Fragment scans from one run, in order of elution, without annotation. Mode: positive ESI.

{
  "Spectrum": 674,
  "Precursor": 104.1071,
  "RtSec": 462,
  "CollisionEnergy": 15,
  "mzs": [100.310, 104.107],
  "intensities": [20, 100]
}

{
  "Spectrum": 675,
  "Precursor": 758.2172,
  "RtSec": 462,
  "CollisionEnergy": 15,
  "mzs": [147.067, 149.045, 149.061, 201.933, 207.034, 221.084, 265.018, 266.999, 281.050, 282.052, 283.048, 324.987, 326.953, 326.967, 327.964, 328.968, 341.018, 342.011, 342.020, 343.012, 348.929, 355.068, 356.069, 357.068, 415.029, 415.041, 416.044, 417.040, 429.088, 430.086, 431.093, 460.943, 503.104, 504.103, 527.319, 758.224],
  "intensities": [18, 9, 4, 5, 26, 49, 8, 11, 100, 31, 16, 6, 4, 17, 5, 6, 56, 7, 14, 9, 6, 20, 7, 8, 4, 7, 6, 7, 13, 10, 5, 5, 13, 8, 5, 12]
}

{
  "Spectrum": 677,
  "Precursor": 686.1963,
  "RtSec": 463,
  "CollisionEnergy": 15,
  "mzs": [147.065, 185.960, 207.032, 221.082, 222.083, 225.059, 267.002, 267.995, 268.994, 279.829, 281.047, 281.054, 283.046, 283.051, 302.183, 310.972, 325.986, 327.964, 341.017, 342.016, 343.012, 343.022, 355.070, 356.074, 357.071, 358.071, 389.076, 401.984, 402.985, 429.083, 430.083, 430.098, 431.082, 431.094, 490.061, 686.193],
  "intensities": [73, 29, 83, 62, 21, 19, 35, 42, 19, 24, 24, 31, 37, 27, 19, 18, 36, 16, 96, 96, 100, 28, 47, 34, 32, 21, 17, 36, 18, 69, 17, 46, 83, 28, 18, 52]
}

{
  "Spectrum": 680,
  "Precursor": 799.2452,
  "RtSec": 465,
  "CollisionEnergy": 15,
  "mzs": [135.112, 159.065, 201.930, 210.246, 231.944, 255.783, 261.113, 283.808, 303.281, 308.058, 321.238, 346.711, 349.924, 378.801, 444.012, 453.720, 496.573, 498.253, 514.588, 515.217, 528.452, 563.131, 574.520, 620.855, 630.803, 640.359, 655.469, 660.896, 678.375, 693.539, 723.346, 734.793, 766.278, 786.641, 786.945, 787.597],
  "intensities": [51, 78, 86, 100, 46, 41, 48, 93, 45, 48, 44, 51, 42, 51, 72, 44, 46, 44, 45, 53, 83, 75, 42, 46, 46, 83, 53, 42, 46, 68, 64, 55, 48, 42, 49, 43]
}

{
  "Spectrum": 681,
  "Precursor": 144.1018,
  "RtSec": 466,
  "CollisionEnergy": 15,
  "mzs": [143.912, 144.103],
  "intensities": [29, 100]
}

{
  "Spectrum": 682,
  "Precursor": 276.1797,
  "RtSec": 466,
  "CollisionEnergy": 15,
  "mzs": [115.052, 147.991, 151.031, 153.075, 154.077, 157.018, 158.091, 170.034, 172.073, 173.046, 174.185, 189.087, 201.047, 202.053, 218.154, 235.214, 262.177],
  "intensities": [6, 7, 11, 25, 18, 9, 8, 7, 6, 24, 15, 13, 100, 9, 7, 16, 7]
}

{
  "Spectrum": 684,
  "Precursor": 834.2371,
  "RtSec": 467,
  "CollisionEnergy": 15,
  "mzs": [147.066, 149.063, 185.960, 207.030, 207.036, 208.032, 221.077, 221.084, 222.084, 223.078, 266.999, 281.050, 282.048, 282.055, 327.967, 328.961, 341.019, 342.017, 343.022, 355.068, 356.066, 356.074, 357.064, 358.066, 359.064, 416.040, 417.031, 429.095, 504.112, 548.858, 579.126, 642.248, 670.968, 698.397, 785.728, 834.232],
  "intensities": [30, 12, 15, 20, 12, 10, 12, 75, 40, 10, 41, 86, 39, 22, 18, 10, 28, 17, 16, 100, 46, 50, 54, 19, 12, 11, 13, 11, 18, 14, 10, 10, 10, 10, 12, 24]
}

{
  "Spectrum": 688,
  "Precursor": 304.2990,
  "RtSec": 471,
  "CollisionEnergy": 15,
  "mzs": [121.075, 153.089, 174.920, 176.070, 177.069, 191.000, 200.120, 201.105, 204.080, 212.236, 213.239, 215.123, 215.128, 216.812, 217.022, 217.819, 221.967, 229.048, 229.053, 229.140, 231.049, 231.136, 232.131, 232.136, 242.116, 243.020, 252.945, 260.149, 260.173, 272.172, 283.033, 288.265, 304.295],
  "intensities": [5, 10, 6, 5, 6, 11, 9, 6, 12, 64, 11, 11, 12, 9, 6, 7, 14, 4, 9, 10, 14, 6, 3, 15, 7, 7, 7, 7, 8, 5, 5, 6, 100]
}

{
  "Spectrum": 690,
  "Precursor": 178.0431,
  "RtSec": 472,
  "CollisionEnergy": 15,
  "mzs": [105.071, 109.077, 110.059, 119.062, 121.075, 122.064, 127.030, 127.034, 137.019, 138.014, 147.091, 161.081, 164.037, 176.028, 178.041, 178.046],
  "intensities": [51, 19, 16, 100, 58, 23, 52, 15, 16, 45, 26, 31, 23, 39, 59, 63]
}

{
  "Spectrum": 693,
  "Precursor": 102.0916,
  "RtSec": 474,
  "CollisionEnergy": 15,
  "mzs": [102.092],
  "intensities": [100]
}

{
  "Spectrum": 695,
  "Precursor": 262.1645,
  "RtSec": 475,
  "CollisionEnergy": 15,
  "mzs": [101.005, 102.091, 107.071, 112.020, 113.028, 114.034, 121.069, 122.071, 123.075, 126.036, 126.041, 126.067, 143.021, 144.044, 144.048, 144.053, 144.102, 144.143, 150.039, 162.112, 163.966, 175.036, 177.142, 185.079, 189.138, 189.147, 199.952, 200.102, 205.065, 205.193, 206.117, 207.151, 238.754, 244.199, 248.091, 262.164],
  "intensities": [3, 3, 5, 6, 5, 5, 3, 100, 8, 13, 4, 3, 5, 19, 28, 12, 24, 6, 4, 3, 4, 7, 4, 9, 3, 5, 3, 6, 5, 4, 3, 4, 3, 5, 4, 24]
}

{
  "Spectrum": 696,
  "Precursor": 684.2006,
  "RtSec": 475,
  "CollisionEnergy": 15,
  "mzs": [147.066, 185.956, 201.931, 207.032, 207.038, 208.034, 221.084, 225.042, 250.969, 267.000, 268.000, 269.001, 281.051, 282.048, 285.005, 310.971, 324.985, 341.011, 341.018, 342.017, 343.018, 355.068, 356.070, 357.064, 357.074, 400.982, 400.994, 401.976, 429.076, 429.089, 430.085, 431.086, 435.997, 520.267, 637.063, 684.205],
  "intensities": [31, 11, 6, 34, 7, 15, 71, 7, 6, 23, 14, 6, 28, 6, 8, 7, 13, 39, 100, 35, 15, 65, 16, 10, 8, 19, 6, 9, 13, 71, 36, 11, 6, 8, 7, 21]
}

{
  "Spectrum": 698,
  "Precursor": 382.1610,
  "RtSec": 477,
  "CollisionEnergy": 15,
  "mzs": [110.058, 111.064, 112.073, 113.078, 125.015, 127.032, 128.038, 129.043, 130.068, 136.061, 136.072, 137.078, 142.028, 155.089, 167.038, 175.168, 197.046, 211.061, 219.212, 220.060, 235.061, 236.056, 237.088, 251.076, 261.089, 279.097, 280.099, 280.245, 295.048, 295.094, 303.917, 324.045, 326.694, 338.171, 339.179, 340.164],
  "intensities": [14, 7, 6, 5, 5, 25, 27, 6, 3, 3, 5, 4, 5, 25, 5, 3, 5, 6, 4, 4, 6, 5, 4, 4, 17, 100, 9, 5, 4, 5, 5, 4, 4, 26, 7, 6]
}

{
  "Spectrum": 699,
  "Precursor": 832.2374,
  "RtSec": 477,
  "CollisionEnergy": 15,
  "mzs": [147.067, 149.046, 169.987, 185.960, 207.028, 208.032, 221.086, 222.082, 266.998, 281.051, 282.052, 282.059, 283.047, 324.985, 326.964, 328.080, 328.960, 332.953, 341.015, 343.011, 355.067, 355.074, 356.065, 356.074, 356.079, 357.069, 400.980, 429.087, 453.692, 457.957, 498.312, 504.105, 597.849, 606.751, 832.225, 832.243],
  "intensities": [36, 10, 9, 11, 8, 7, 54, 12, 38, 73, 28, 8, 15, 7, 13, 8, 6, 14, 26, 6, 100, 39, 16, 19, 10, 37, 12, 8, 7, 9, 7, 6, 9, 6, 10, 8]
}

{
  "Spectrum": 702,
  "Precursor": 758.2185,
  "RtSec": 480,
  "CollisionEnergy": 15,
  "mzs": [147.066, 149.044, 184.074, 185.961, 207.032, 208.032, 221.084, 222.088, 225.043, 265.018, 267.000, 281.050, 282.048, 299.058, 299.064, 324.986, 325.988, 326.961, 326.971, 326.984, 328.966, 341.017, 342.016, 343.011, 355.067, 356.068, 356.077, 385.818, 400.984, 415.036, 429.091, 430.089, 503.105, 504.108, 505.111, 758.218],
  "intensities": [33, 10, 8, 4, 17, 5, 26, 5, 4, 6, 5, 100, 19, 9, 5, 4, 6, 7, 7, 4, 5, 40, 10, 14, 11, 4, 4, 6, 5, 24, 9, 7, 18, 5, 7, 14]
}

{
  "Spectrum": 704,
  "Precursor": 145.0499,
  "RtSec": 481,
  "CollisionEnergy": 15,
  "mzs": [102.047, 108.131, 111.902, 112.023, 113.030, 114.038, 117.146, 119.047, 126.037, 127.043, 133.059],
  "intensities": [37, 43, 38, 100, 43, 50, 20, 28, 51, 21, 18]
}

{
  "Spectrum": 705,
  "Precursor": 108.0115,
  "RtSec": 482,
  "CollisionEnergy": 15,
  "mzs": [105.636],
  "intensities": [100]
}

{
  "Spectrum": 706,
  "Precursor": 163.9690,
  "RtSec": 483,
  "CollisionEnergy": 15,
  "mzs": [102.089, 103.894, 119.048, 121.089, 123.045, 124.021, 147.042, 148.074],
  "intensities": [24, 23, 100, 23, 59, 17, 45, 16]
}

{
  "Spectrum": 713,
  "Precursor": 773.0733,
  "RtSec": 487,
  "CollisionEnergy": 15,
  "mzs": [125.057, 148.005, 148.144, 149.004, 150.000, 251.143, 273.009, 273.019, 274.022, 275.002, 275.016, 288.993, 398.031, 398.238, 399.018, 399.024, 400.020, 400.036, 400.922, 471.345, 487.543, 509.871, 511.915, 514.937, 523.048, 524.038, 525.039, 526.050, 610.286, 651.950, 676.849, 685.551, 715.365],
  "intensities": [2, 100, 3, 8, 5, 2, 8, 54, 5, 3, 9, 4, 44, 3, 3, 9, 7, 5, 3, 2, 2, 2, 3, 3, 25, 4, 4, 2, 3, 3, 3, 2, 3]
}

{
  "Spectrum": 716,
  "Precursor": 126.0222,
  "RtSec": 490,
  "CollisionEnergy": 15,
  "mzs": [103.694, 106.497, 106.501, 108.012, 112.300, 116.686, 117.271, 117.352, 117.823, 118.752, 120.544, 121.207, 121.255, 121.340, 123.143, 123.754, 124.261],
  "intensities": [61, 52, 46, 23, 76, 92, 46, 57, 100, 64, 64, 74, 48, 66, 49, 57, 43]
}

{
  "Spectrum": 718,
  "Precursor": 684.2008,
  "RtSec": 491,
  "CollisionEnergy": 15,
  "mzs": [136.079, 147.064, 185.960, 207.032, 208.030, 208.037, 221.083, 222.085, 266.997, 267.005, 268.996, 269.004, 281.050, 283.050, 310.972, 322.377, 324.978, 324.989, 326.967, 341.016, 342.015, 342.024, 343.012, 355.069, 356.069, 400.986, 401.980, 429.083, 429.093, 429.101, 430.086, 431.081, 435.979, 445.115, 588.197, 684.196],
  "intensities": [10, 24, 44, 44, 10, 17, 51, 24, 18, 14, 19, 8, 23, 8, 12, 9, 11, 19, 11, 100, 25, 13, 16, 35, 27, 20, 10, 26, 30, 9, 17, 15, 10, 9, 9, 25]
}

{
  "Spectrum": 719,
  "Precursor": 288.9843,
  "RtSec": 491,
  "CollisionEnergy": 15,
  "mzs": [106.059, 117.058, 120.927, 122.080, 131.087, 134.943, 143.061, 146.986, 150.062, 155.068, 159.032, 161.071, 161.950, 163.967, 163.973, 164.970, 167.067, 167.963, 170.154, 173.086, 181.981, 184.085, 197.113, 197.974, 201.157, 206.904, 211.048, 214.137, 218.115, 222.934, 223.224, 236.149, 248.992, 249.987, 254.136, 280.134],
  "intensities": [27, 23, 21, 23, 30, 30, 28, 15, 30, 16, 22, 52, 18, 100, 65, 17, 15, 19, 24, 31, 27, 36, 23, 20, 15, 19, 34, 44, 18, 51, 31, 21, 19, 17, 27, 39]
}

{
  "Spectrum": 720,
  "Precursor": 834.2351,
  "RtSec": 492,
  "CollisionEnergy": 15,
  "mzs": [147.066, 185.964, 207.034, 208.037, 221.083, 222.087, 223.079, 223.090, 225.075, 266.999, 268.003, 268.994, 281.051, 282.054, 283.051, 327.967, 341.017, 342.039, 343.009, 355.067, 356.070, 357.069, 358.070, 359.064, 360.922, 398.035, 401.980, 402.979, 416.034, 417.029, 429.091, 431.073, 503.110, 505.106, 616.346, 834.242],
  "intensities": [16, 13, 14, 7, 44, 15, 16, 10, 6, 25, 7, 7, 60, 33, 20, 7, 28, 7, 9, 100, 45, 22, 9, 6, 6, 6, 10, 8, 6, 13, 7, 6, 7, 6, 6, 6]
}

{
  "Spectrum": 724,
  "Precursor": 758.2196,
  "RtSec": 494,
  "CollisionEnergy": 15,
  "mzs": [147.062, 147.067, 148.064, 149.046, 149.062, 184.073, 185.960, 207.032, 208.031, 221.083, 222.083, 223.080, 266.996, 268.000, 281.050, 282.052, 283.045, 324.981, 324.991, 325.987, 326.965, 327.961, 328.965, 341.016, 342.017, 343.015, 355.070, 415.031, 415.042, 416.038, 429.086, 503.094, 504.101, 504.115, 505.108, 758.218],
  "intensities": [4, 16, 5, 7, 3, 5, 4, 27, 3, 20, 5, 5, 11, 7, 100, 32, 9, 3, 6, 4, 14, 4, 6, 45, 10, 5, 20, 12, 8, 3, 14, 3, 3, 3, 3, 14]
}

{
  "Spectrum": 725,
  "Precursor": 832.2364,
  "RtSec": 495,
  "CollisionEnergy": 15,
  "mzs": [147.066, 149.043, 163.977, 185.957, 207.033, 221.085, 223.058, 223.078, 225.044, 266.998, 268.000, 281.050, 282.052, 283.048, 299.063, 326.964, 332.954, 341.016, 342.015, 342.024, 343.011, 355.069, 356.064, 356.071, 357.067, 400.984, 401.981, 416.033, 416.044, 417.028, 429.089, 430.074, 430.087, 717.250, 722.423, 832.231],
  "intensities": [29, 4, 4, 5, 19, 41, 3, 8, 4, 39, 8, 76, 21, 7, 7, 13, 13, 40, 8, 4, 5, 100, 13, 28, 15, 9, 5, 4, 5, 5, 9, 3, 5, 3, 5, 12]
}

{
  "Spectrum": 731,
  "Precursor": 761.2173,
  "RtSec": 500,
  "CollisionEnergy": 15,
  "mzs": [147.065, 148.069, 148.074, 149.047, 153.037, 207.033, 221.083, 222.079, 223.079, 267.002, 268.999, 281.052, 282.052, 283.048, 283.057, 284.045, 326.970, 341.019, 343.012, 344.010, 344.018, 355.067, 357.070, 358.071, 415.029, 415.041, 417.025, 417.033, 429.081, 504.101, 505.104, 508.091, 541.263, 578.741, 650.788, 761.224],
  "intensities": [37, 32, 17, 23, 14, 35, 49, 13, 19, 18, 22, 100, 55, 90, 13, 26, 15, 35, 39, 16, 13, 16, 12, 13, 11, 20, 15, 14, 15, 13, 21, 13, 11, 14, 34, 52]
}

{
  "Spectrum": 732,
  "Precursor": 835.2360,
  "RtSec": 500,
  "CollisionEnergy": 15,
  "mzs": [147.066, 149.060, 185.958, 207.031, 209.028, 221.080, 221.087, 223.081, 261.750, 267.000, 267.998, 268.990, 268.997, 281.041, 281.053, 282.052, 283.047, 283.060, 328.967, 330.962, 334.956, 341.018, 342.021, 355.069, 356.067, 357.063, 357.075, 358.064, 358.078, 415.037, 416.034, 417.033, 429.078, 431.082, 503.110, 835.234],
  "intensities": [13, 7, 9, 9, 7, 15, 37, 26, 8, 19, 12, 11, 20, 7, 46, 31, 35, 7, 11, 8, 12, 31, 16, 100, 29, 50, 21, 20, 12, 14, 8, 8, 9, 8, 8, 24]
}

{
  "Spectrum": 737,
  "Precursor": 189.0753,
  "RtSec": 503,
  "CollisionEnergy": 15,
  "mzs": [100.077, 103.019, 119.088, 127.001, 130.088, 132.069, 133.015, 136.101, 146.094, 146.102, 147.069, 149.048, 151.030, 162.092, 162.112, 163.110, 164.123, 172.081, 176.106, 177.211, 185.029],
  "intensities": [31, 31, 100, 22, 32, 28, 84, 41, 51, 50, 57, 56, 49, 74, 38, 29, 26, 26, 22, 28, 25]
}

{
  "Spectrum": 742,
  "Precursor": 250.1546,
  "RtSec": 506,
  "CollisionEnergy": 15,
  "mzs": [103.039, 104.043, 108.013, 111.057, 130.082, 138.092, 144.102, 145.106, 149.046, 162.956, 168.001, 178.164, 188.113, 189.070, 191.001, 191.077, 192.001, 192.979, 193.000, 194.130, 194.145, 194.974, 202.109, 204.096, 209.028, 210.995, 215.139, 218.094, 229.001, 235.114, 237.128, 250.155],
  "intensities": [24, 12, 21, 12, 10, 17, 66, 100, 17, 9, 9, 9, 9, 12, 37, 14, 14, 41, 9, 18, 20, 12, 29, 9, 15, 26, 12, 15, 17, 39, 12, 15]
}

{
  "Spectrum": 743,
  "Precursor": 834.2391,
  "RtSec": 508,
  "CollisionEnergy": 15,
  "mzs": [147.065, 149.047, 207.032, 221.084, 222.085, 223.087, 241.092, 265.017, 266.992, 267.001, 267.997, 281.043, 281.051, 282.052, 283.050, 295.104, 310.850, 341.017, 342.012, 343.007, 343.018, 344.007, 344.018, 355.071, 356.071, 357.055, 357.063, 357.074, 358.060, 401.974, 415.035, 417.036, 429.096, 504.097, 505.109, 834.240],
  "intensities": [23, 17, 17, 67, 27, 7, 7, 8, 7, 34, 21, 16, 84, 46, 25, 9, 9, 39, 14, 10, 14, 7, 8, 100, 79, 8, 19, 49, 11, 7, 10, 7, 14, 8, 15, 22]
}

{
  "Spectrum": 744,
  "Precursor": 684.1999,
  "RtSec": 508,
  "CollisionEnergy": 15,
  "mzs": [147.066, 149.044, 207.031, 208.033, 209.029, 221.084, 222.085, 225.042, 226.039, 266.999, 281.048, 281.055, 282.052, 285.011, 324.985, 325.980, 341.017, 342.018, 343.015, 344.019, 355.064, 355.072, 356.066, 356.077, 359.032, 360.026, 400.979, 401.849, 401.979, 401.987, 429.087, 430.087, 431.083, 431.090, 432.082, 684.202],
  "intensities": [31, 13, 33, 5, 4, 37, 5, 17, 4, 39, 17, 15, 4, 5, 19, 4, 100, 35, 23, 4, 16, 21, 9, 10, 7, 5, 9, 5, 4, 6, 35, 13, 6, 10, 7, 12]
}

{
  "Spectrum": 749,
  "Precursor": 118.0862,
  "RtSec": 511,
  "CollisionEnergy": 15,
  "mzs": [118.086],
  "intensities": [100]
}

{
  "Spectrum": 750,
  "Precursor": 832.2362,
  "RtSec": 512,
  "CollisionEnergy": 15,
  "mzs": [147.064, 149.047, 207.033, 221.084, 222.084, 222.095, 223.080, 225.042, 267.000, 267.998, 268.995, 281.044, 281.052, 282.051, 283.048, 299.065, 326.959, 326.967, 341.017, 342.019, 343.018, 355.064, 355.072, 356.068, 356.254, 357.065, 357.070, 358.069, 400.695, 400.985, 415.032, 415.040, 429.081, 577.127, 783.908, 832.227],
  "intensities": [15, 8, 29, 62, 8, 4, 9, 4, 35, 8, 6, 18, 73, 25, 13, 3, 5, 11, 28, 7, 4, 27, 100, 34, 4, 14, 6, 4, 4, 8, 6, 6, 14, 4, 4, 12]
}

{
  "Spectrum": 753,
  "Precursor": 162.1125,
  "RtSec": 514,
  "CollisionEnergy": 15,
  "mzs": [102.088, 110.097, 117.072, 121.089, 122.084, 123.047, 162.114],
  "intensities": [23, 47, 37, 20, 27, 26, 100]
}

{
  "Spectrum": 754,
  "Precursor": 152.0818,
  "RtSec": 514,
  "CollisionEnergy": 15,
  "mzs": [110.033, 135.032, 136.012, 136.016],
  "intensities": [20, 70, 62, 100]
}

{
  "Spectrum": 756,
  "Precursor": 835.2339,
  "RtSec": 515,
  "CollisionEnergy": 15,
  "mzs": [147.065, 148.067, 192.999, 207.035, 208.037, 220.027, 221.084, 222.084, 223.083, 248.154, 266.998, 267.004, 268.005, 268.997, 281.049, 282.047, 283.047, 284.051, 328.963, 341.017, 355.071, 356.070, 357.065, 358.076, 366.179, 400.982, 415.036, 431.090, 463.234, 516.246, 525.091, 566.372, 808.473, 821.528, 829.824, 835.235],
  "intensities": [62, 18, 11, 16, 23, 13, 63, 30, 17, 12, 14, 16, 19, 43, 72, 52, 43, 20, 23, 14, 84, 100, 93, 13, 12, 24, 16, 12, 14, 12, 15, 13, 11, 15, 17, 28]
}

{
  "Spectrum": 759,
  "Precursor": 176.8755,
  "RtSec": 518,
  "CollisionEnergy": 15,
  "mzs": [102.093, 111.116, 117.058, 121.077, 131.072, 132.103, 134.098, 159.165, 163.148, 165.137, 166.147, 167.157, 176.876],
  "intensities": [56, 55, 49, 27, 63, 63, 35, 55, 49, 63, 100, 51, 47]
}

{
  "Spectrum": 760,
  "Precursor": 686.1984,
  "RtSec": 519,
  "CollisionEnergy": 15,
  "mzs": [147.063, 147.067, 148.068, 176.875, 207.032, 208.036, 221.085, 222.086, 266.995, 267.005, 267.996, 268.002, 269.000, 283.045, 285.010, 324.987, 325.980, 325.989, 341.019, 341.026, 342.018, 343.014, 344.007, 344.017, 355.070, 356.073, 357.069, 357.076, 402.980, 402.991, 429.088, 430.087, 431.075, 431.086, 653.242, 686.200],
  "intensities": [22, 19, 15, 28, 34, 10, 52, 36, 34, 25, 12, 29, 22, 10, 11, 16, 10, 14, 59, 23, 69, 100, 20, 14, 26, 37, 15, 10, 14, 10, 26, 62, 14, 28, 10, 25]
}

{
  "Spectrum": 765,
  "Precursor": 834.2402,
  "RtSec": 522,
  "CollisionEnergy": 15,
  "mzs": [147.065, 176.875, 207.030, 221.084, 222.085, 223.084, 223.090, 251.972, 266.997, 268.000, 268.005, 269.000, 269.014, 281.048, 281.055, 282.053, 283.044, 283.058, 328.963, 341.014, 342.016, 355.060, 355.071, 355.154, 356.066, 356.076, 357.067, 357.081, 358.062, 379.297, 423.071, 431.083, 596.982, 826.773, 834.231, 834.250],
  "intensities": [33, 29, 22, 90, 30, 25, 13, 16, 25, 50, 15, 21, 12, 58, 35, 77, 25, 22, 11, 23, 26, 30, 99, 14, 92, 43, 100, 16, 11, 15, 11, 17, 13, 15, 22, 14]
}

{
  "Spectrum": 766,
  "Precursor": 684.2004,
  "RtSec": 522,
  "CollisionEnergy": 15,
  "mzs": [147.065, 149.044, 176.872, 176.878, 207.033, 221.082, 222.087, 223.085, 265.019, 266.977, 266.998, 268.002, 268.979, 268.994, 281.052, 282.045, 283.046, 324.984, 341.016, 342.011, 342.020, 343.011, 343.018, 355.069, 356.066, 356.072, 357.063, 359.025, 400.990, 416.038, 429.091, 430.093, 431.081, 475.998, 539.865, 684.201],
  "intensities": [28, 19, 16, 16, 34, 34, 11, 6, 8, 7, 11, 11, 6, 8, 35, 7, 9, 22, 100, 7, 36, 7, 13, 59, 13, 8, 10, 9, 6, 8, 69, 23, 15, 10, 7, 27]
}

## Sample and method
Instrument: Waters SYNAPT G2-S
